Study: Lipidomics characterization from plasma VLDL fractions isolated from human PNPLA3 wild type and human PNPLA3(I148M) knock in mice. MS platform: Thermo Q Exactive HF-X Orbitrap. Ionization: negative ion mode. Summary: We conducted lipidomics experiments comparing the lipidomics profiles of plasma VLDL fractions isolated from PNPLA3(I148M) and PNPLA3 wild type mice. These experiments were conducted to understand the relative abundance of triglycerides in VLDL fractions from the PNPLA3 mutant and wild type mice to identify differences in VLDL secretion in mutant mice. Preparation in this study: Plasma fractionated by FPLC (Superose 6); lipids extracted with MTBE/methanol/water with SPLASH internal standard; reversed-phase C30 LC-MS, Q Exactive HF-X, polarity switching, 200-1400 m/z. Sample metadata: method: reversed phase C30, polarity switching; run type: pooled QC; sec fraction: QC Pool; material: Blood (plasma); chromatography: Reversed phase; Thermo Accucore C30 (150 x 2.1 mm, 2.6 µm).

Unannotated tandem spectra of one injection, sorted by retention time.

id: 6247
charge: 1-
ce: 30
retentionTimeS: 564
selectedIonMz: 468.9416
MZ: [214.536, 214.548, 302.595, 53.534, 228.357, 57.027, 217.233, 241.717, 98.554, 60.940, 244.645, 58.163, 60.871]
height: [999, 518, 500, 395, 387, 331, 328, 321, 295, 293, 288, 263, 252]

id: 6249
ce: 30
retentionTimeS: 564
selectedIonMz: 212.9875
MZ: [128.009, 168.989, 118.923, 112.985, 166.993, 121.891, 121.855, 196.935]
height: [999, 402, 352, 164, 66, 36, 35, 34]

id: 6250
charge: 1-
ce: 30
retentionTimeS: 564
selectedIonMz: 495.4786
MZ: [495.477, 59.013, 78.082, 414.284, 233.035, 175.125, 441.110, 277.885, 57.938]
height: [999, 962, 416, 376, 375, 374, 363, 348, 332]

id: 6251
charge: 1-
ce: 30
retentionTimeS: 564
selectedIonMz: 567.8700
MZ: [61.987, 82.093, 378.409, 269.854, 56.007, 148.012, 133.996, 89.929]
height: [999, 431, 410, 388, 368, 363, 362, 326]

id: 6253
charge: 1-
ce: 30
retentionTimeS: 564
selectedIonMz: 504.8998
MZ: [480.273, 307.111, 129.969, 125.044, 353.708, 345.203, 133.940, 151.092, 51.961]
height: [999, 957, 932, 845, 843, 815, 809, 789, 715]

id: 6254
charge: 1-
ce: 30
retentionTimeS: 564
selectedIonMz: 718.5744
MZ: [61.987, 115.920, 525.696, 134.138, 228.057, 567.331, 304.116, 244.939, 435.343, 83.071, 275.344, 136.017, 206.243, 181.182]
height: [999, 184, 151, 147, 140, 136, 136, 131, 128, 122, 121, 119, 118, 109]

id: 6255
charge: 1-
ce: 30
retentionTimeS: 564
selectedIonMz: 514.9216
MZ: [174.956, 486.554, 434.165, 330.031, 99.039, 180.789, 178.136, 264.736, 58.946, 97.075, 120.936, 63.987]
height: [999, 822, 715, 706, 700, 696, 694, 674, 661, 654, 597, 575]

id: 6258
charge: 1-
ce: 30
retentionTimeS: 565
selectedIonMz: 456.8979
MZ: [84.115, 154.875, 154.017, 254.283, 216.951, 277.192, 66.020]
height: [999, 978, 952, 885, 871, 820, 803]

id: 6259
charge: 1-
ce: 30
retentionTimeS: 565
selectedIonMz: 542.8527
MZ: [309.238, 442.472, 461.315, 295.168, 354.379, 282.885, 420.241, 488.332, 296.325, 69.905]
height: [999, 847, 807, 783, 779, 713, 707, 703, 675, 624]

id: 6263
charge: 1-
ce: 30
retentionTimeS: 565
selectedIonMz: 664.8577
MZ: [211.171, 211.184, 115.920, 100.932, 158.975, 62.909, 98.075, 457.555, 126.051]
height: [999, 738, 625, 430, 386, 157, 148, 144, 136]

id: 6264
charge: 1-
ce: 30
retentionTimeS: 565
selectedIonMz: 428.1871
MZ: [115.920, 321.067, 383.189, 363.945, 224.190, 348.338, 100.933]
height: [999, 978, 933, 932, 931, 922, 811]

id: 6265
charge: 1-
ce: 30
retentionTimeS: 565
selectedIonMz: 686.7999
MZ: [115.920, 158.975, 379.118, 187.826, 523.149, 148.865, 174.935, 476.468, 419.341, 100.933, 117.845, 212.169, 51.043, 345.929, 320.172, 62.997]
height: [999, 938, 552, 539, 537, 509, 487, 473, 472, 466, 455, 451, 439, 437, 434, 432]

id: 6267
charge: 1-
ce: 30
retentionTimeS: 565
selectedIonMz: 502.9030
MZ: [212.116, 395.713, 124.911, 133.142, 297.347, 382.730, 415.209]
height: [999, 144, 143, 141, 134, 127, 126]

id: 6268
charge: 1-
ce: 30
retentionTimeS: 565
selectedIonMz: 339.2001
MZ: [339.200, 212.811, 212.799, 117.873, 279.350, 55.010, 65.027, 153.989, 71.046]
height: [999, 262, 98, 48, 47, 44, 44, 43, 41]

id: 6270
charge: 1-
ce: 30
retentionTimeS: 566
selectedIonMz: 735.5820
MZ: [707.710, 305.800, 291.171, 482.197, 77.038, 136.854, 85.047]
height: [999, 862, 818, 810, 792, 719, 657]

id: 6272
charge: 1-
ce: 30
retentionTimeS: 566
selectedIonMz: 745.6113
MZ: [210.876, 168.042, 210.889, 685.526, 78.958, 327.192, 580.662, 702.208, 454.932, 61.987, 400.353, 583.347, 523.774, 165.886, 354.411, 125.050, 65.061]
height: [999, 906, 666, 585, 248, 175, 174, 172, 161, 155, 155, 149, 145, 144, 141, 139, 136]

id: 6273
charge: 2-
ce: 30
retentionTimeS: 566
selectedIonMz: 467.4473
MZ: [467.446, 210.966, 423.422, 302.602, 437.437, 719.360, 802.888, 522.299, 68.024, 193.880, 456.415, 738.586, 136.083, 116.027, 444.582, 827.600, 741.621, 96.183, 144.292]
height: [999, 883, 329, 249, 220, 96, 86, 83, 77, 75, 75, 75, 74, 73, 73, 72, 71, 69, 69]

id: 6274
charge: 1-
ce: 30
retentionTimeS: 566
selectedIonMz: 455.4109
MZ: [455.411, 59.013, 444.211, 267.235, 174.895, 217.996]
height: [999, 303, 291, 263, 261, 242]

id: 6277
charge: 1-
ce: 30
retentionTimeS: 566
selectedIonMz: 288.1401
MZ: [245.085, 202.029, 99.925, 95.893, 151.141, 131.085, 159.983, 168.956, 131.091, 57.023, 230.097]
height: [999, 211, 161, 112, 108, 103, 100, 97, 97, 95, 94]

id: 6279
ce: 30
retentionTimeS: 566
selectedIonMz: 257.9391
MZ: [257.939, 128.009, 117.054, 99.044, 83.969]
height: [999, 48, 23, 22, 21]

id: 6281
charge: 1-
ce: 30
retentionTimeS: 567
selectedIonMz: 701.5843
MZ: [211.156, 211.169, 604.057, 208.144, 444.326, 437.201, 226.255, 285.258, 283.758, 608.669, 447.200, 145.980, 176.194, 173.857, 105.076]
height: [999, 408, 155, 154, 143, 140, 138, 135, 135, 135, 133, 133, 119, 118, 114]

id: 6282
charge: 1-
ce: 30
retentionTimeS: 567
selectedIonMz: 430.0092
MZ: [128.009, 127.059, 95.955, 223.086, 173.990, 54.056, 103.858, 201.234, 68.914]
height: [999, 183, 180, 179, 163, 150, 149, 147, 134]

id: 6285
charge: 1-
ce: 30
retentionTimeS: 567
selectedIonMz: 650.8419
MZ: [115.920, 100.933, 158.975, 212.256, 244.856, 394.321, 76.876, 93.113, 64.085]
height: [999, 935, 763, 349, 342, 342, 331, 308, 286]

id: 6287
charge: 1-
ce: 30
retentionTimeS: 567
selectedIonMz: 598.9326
MZ: [115.920, 100.933, 158.974, 162.138, 287.330, 577.314, 511.652, 100.120, 189.180, 521.298, 440.082, 57.904, 62.999]
height: [999, 939, 659, 559, 484, 476, 466, 457, 451, 434, 417, 414, 400]

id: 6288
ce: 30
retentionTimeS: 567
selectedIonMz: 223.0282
MZ: [223.028, 210.198, 162.893, 190.888, 61.989]
height: [999, 605, 53, 48, 43]

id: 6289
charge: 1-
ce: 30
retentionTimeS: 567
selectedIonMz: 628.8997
MZ: [100.933, 115.920, 180.015, 162.120, 115.930, 83.107, 225.963, 624.683, 201.084, 169.898, 220.140, 74.055]
height: [999, 939, 840, 836, 787, 677, 652, 644, 632, 623, 616, 589]

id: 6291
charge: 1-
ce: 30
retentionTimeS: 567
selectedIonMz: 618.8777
MZ: [115.920, 100.933, 158.975, 210.268, 511.479, 404.279, 273.084]
height: [999, 625, 357, 302, 195, 187, 176]

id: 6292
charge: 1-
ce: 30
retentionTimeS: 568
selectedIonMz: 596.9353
MZ: [214.546, 115.920, 302.593, 214.802, 538.581, 50.776, 236.456, 67.148, 52.194, 65.488, 68.431, 61.294, 137.736, 54.348]
height: [999, 495, 421, 358, 358, 336, 327, 295, 291, 275, 275, 271, 265, 261]

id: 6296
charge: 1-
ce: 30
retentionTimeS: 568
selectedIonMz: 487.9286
MZ: [61.987, 199.192, 299.088, 343.103, 61.995, 375.929, 91.080, 458.770, 83.018, 66.931]
height: [999, 427, 390, 385, 381, 374, 334, 331, 313, 281]

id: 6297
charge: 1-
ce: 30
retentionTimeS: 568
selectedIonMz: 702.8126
MZ: [100.933, 115.920, 446.440, 375.321, 499.194, 119.107, 386.083, 499.149, 619.849, 604.013, 626.859, 345.328, 182.855, 639.627, 84.010, 593.995, 183.169, 90.974, 162.109, 50.958, 50.012]
height: [999, 901, 622, 565, 549, 532, 529, 516, 513, 508, 506, 503, 485, 479, 479, 473, 464, 458, 443, 426, 424]

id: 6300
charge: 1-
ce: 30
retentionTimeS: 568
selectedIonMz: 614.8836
MZ: [365.261, 224.114, 155.012, 537.543, 513.077, 57.974, 53.901]
height: [999, 859, 764, 757, 749, 711, 607]

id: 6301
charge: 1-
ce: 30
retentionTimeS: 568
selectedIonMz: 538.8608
MZ: [490.523, 172.189, 182.890, 502.247, 162.104, 112.977, 440.259, 190.885, 162.097]
height: [999, 968, 884, 857, 822, 780, 758, 753, 710]

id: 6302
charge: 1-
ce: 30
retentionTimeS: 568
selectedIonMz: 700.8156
MZ: [100.933, 115.920, 158.975, 59.979, 287.073, 225.798, 428.876, 171.190, 57.937]
height: [999, 826, 503, 334, 330, 330, 321, 320, 306]

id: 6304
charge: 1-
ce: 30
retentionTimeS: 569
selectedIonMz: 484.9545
MZ: [213.071, 213.058, 462.896, 131.958, 71.051, 325.861, 90.010]
height: [999, 966, 356, 325, 299, 291, 268]

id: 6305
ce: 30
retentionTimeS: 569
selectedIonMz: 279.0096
MZ: [128.009, 232.925, 241.162, 90.894, 161.873, 52.066]
height: [999, 61, 57, 56, 47, 45]

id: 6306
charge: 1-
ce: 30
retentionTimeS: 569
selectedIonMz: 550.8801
MZ: [381.274, 444.121, 429.512, 223.974, 193.186, 371.016, 269.099, 73.963, 62.021]
height: [999, 994, 905, 879, 864, 853, 833, 801, 778]

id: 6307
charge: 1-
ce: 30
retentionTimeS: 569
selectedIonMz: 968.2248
MZ: [701.053, 626.295, 290.692, 915.377, 296.807, 381.099, 86.905, 298.894, 223.789, 519.598, 76.961]
height: [999, 717, 676, 602, 580, 579, 576, 574, 563, 529, 483]

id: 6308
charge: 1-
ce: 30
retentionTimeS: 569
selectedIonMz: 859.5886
MZ: [115.920, 158.975, 100.933, 160.880, 378.320, 571.138, 142.951]
height: [999, 847, 681, 149, 147, 134, 117]

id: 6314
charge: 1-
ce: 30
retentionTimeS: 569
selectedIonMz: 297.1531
MZ: [297.153, 145.053, 68.969, 181.876]
height: [999, 20, 19, 17]

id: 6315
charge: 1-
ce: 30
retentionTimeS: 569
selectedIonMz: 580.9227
MZ: [100.048, 394.394, 390.089, 67.042]
height: [999, 838, 833, 739]

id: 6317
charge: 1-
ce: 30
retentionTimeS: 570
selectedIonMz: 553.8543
MZ: [61.987, 474.016, 300.733, 416.950, 408.438, 539.076, 215.751, 379.670, 306.274, 91.021, 343.172]
height: [999, 340, 337, 325, 316, 307, 300, 299, 294, 288, 285]

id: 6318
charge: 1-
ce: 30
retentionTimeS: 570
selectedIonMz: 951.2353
MZ: [223.029, 91.021, 165.040, 789.411, 392.475, 596.210, 357.048, 177.917, 546.872, 805.113, 838.411, 117.853, 136.949, 79.072, 149.195, 158.045]
height: [999, 966, 949, 591, 579, 506, 498, 496, 483, 470, 452, 428, 422, 417, 403, 382]

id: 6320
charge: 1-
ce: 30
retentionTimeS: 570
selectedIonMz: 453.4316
MZ: [59.013, 453.430, 423.422, 61.987, 382.471, 301.154, 62.888, 326.815, 85.961, 254.190, 81.018, 175.977, 177.951, 246.077, 88.099, 168.977]
height: [999, 679, 238, 115, 98, 97, 95, 92, 91, 90, 89, 88, 87, 85, 81, 80]

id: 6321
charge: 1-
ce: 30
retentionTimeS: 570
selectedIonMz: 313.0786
MZ: [91.021, 102.123, 57.908, 189.170, 61.977, 214.151, 275.219, 74.990, 122.879, 217.135]
height: [999, 114, 104, 103, 101, 100, 95, 94, 92, 88]

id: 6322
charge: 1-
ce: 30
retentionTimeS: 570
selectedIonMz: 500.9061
MZ: [214.536, 302.594, 70.128, 405.952, 53.754, 136.789, 64.501, 403.372, 242.413, 105.249, 79.308, 125.154, 77.168, 288.418, 142.333, 109.206, 84.676, 145.194]
height: [999, 362, 287, 284, 283, 276, 265, 262, 261, 253, 244, 244, 242, 233, 230, 230, 223, 222]

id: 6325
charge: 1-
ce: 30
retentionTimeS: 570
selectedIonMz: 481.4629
MZ: [210.779, 59.013, 481.462, 210.792, 451.452, 210.800, 302.970, 422.162, 293.284, 146.932, 228.054, 334.987, 206.902, 203.007, 77.066, 168.047, 70.013]
height: [999, 787, 690, 605, 321, 216, 149, 144, 137, 130, 130, 128, 126, 124, 123, 121, 117]

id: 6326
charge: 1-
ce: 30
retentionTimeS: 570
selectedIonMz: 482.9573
MZ: [302.607, 194.404, 117.006, 139.623, 80.628, 155.461, 95.278, 150.811, 142.278, 140.563, 101.415, 82.390, 51.875, 55.144, 121.199, 67.457, 51.232, 118.791]
height: [999, 270, 243, 237, 237, 231, 229, 228, 227, 224, 214, 204, 204, 204, 202, 201, 199, 191]

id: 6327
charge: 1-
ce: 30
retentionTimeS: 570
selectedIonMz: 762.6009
MZ: [61.987, 505.161, 120.117, 515.145, 481.869, 605.113, 81.094, 733.119, 58.031, 71.886, 233.094, 87.941]
height: [999, 65, 65, 64, 62, 60, 57, 57, 56, 55, 55, 54]

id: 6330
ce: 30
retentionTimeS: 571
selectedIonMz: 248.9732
MZ: [248.973, 248.942, 249.003, 249.042]
height: [999, 8, 6, 5]

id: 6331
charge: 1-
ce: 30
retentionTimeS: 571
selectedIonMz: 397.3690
MZ: [59.013, 397.369, 162.073, 128.967, 250.110, 195.064, 195.202, 161.068]
height: [999, 688, 113, 97, 97, 95, 94, 92]

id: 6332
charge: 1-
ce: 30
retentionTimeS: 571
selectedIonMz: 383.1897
MZ: [383.190, 116.928, 99.925, 59.013, 155.945, 115.920, 87.031, 140.923]
height: [999, 874, 284, 244, 213, 212, 188, 183]

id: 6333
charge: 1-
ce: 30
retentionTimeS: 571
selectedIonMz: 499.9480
MZ: [61.987, 173.139, 341.734, 63.076, 491.575, 251.151, 260.977]
height: [999, 538, 523, 519, 515, 462, 459]

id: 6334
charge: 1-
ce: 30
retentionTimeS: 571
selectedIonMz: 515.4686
MZ: [396.859, 467.957, 351.273, 215.796, 304.831, 338.901, 164.856, 280.091, 281.186, 86.093, 69.081]
height: [999, 975, 917, 884, 881, 879, 877, 865, 849, 838, 824]

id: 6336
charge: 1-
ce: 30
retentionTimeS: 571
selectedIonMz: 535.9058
MZ: [61.987, 461.733, 516.991, 302.049, 364.078, 107.864, 91.993, 53.049, 67.942, 63.956, 306.314]
height: [999, 564, 527, 502, 500, 413, 413, 412, 411, 405, 392]

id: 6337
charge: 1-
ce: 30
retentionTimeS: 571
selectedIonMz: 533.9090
MZ: [61.987, 372.325, 125.913, 515.251, 383.695, 112.019, 253.918, 200.835, 73.028, 92.909, 109.007]
height: [999, 218, 213, 212, 201, 198, 187, 186, 185, 180, 173]

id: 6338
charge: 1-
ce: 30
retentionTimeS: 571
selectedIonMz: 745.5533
MZ: [168.042, 685.527, 61.987, 162.048, 96.913, 455.033, 78.958, 272.236, 217.133, 57.069]
height: [999, 939, 814, 613, 570, 557, 468, 458, 455, 426]

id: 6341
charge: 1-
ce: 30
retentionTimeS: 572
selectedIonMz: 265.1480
MZ: [265.148, 214.816, 96.959, 220.275, 244.866, 168.894, 162.066]
height: [999, 216, 125, 58, 57, 50, 48]

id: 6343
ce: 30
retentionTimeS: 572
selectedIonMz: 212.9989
MZ: [128.009, 118.923, 168.989, 112.985, 180.906, 53.959, 197.138, 85.069, 65.996]
height: [999, 363, 357, 138, 45, 35, 34, 32, 31]

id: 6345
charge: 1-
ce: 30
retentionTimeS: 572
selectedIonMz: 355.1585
MZ: [116.928, 355.158, 99.925, 162.071, 271.823, 211.802, 297.699, 76.901, 105.109]
height: [999, 880, 281, 272, 241, 227, 210, 201, 185]

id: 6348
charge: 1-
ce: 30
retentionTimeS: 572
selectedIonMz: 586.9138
MZ: [210.215, 210.203, 162.080, 262.786, 413.382, 100.933, 52.016, 315.106, 289.284, 241.062, 127.941, 323.912]
height: [999, 162, 77, 70, 70, 68, 66, 63, 61, 60, 58, 56]

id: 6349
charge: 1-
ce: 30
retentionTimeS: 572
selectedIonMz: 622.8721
MZ: [115.919, 294.296, 68.995, 213.196, 147.929, 179.899, 360.147, 61.030]
height: [999, 919, 860, 820, 819, 815, 791, 762]

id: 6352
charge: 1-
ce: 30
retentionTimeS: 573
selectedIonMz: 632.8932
MZ: [210.201, 210.189, 115.920, 100.932, 210.181, 548.483, 575.145, 392.250, 78.025, 90.121, 203.149, 143.116]
height: [999, 258, 191, 115, 91, 81, 74, 73, 72, 65, 65, 63]

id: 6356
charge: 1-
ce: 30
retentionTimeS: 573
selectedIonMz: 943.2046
MZ: [702.143, 855.128, 158.142, 702.076, 162.082, 84.045, 99.879, 280.320, 201.795]
height: [999, 759, 648, 628, 624, 584, 567, 559, 546]
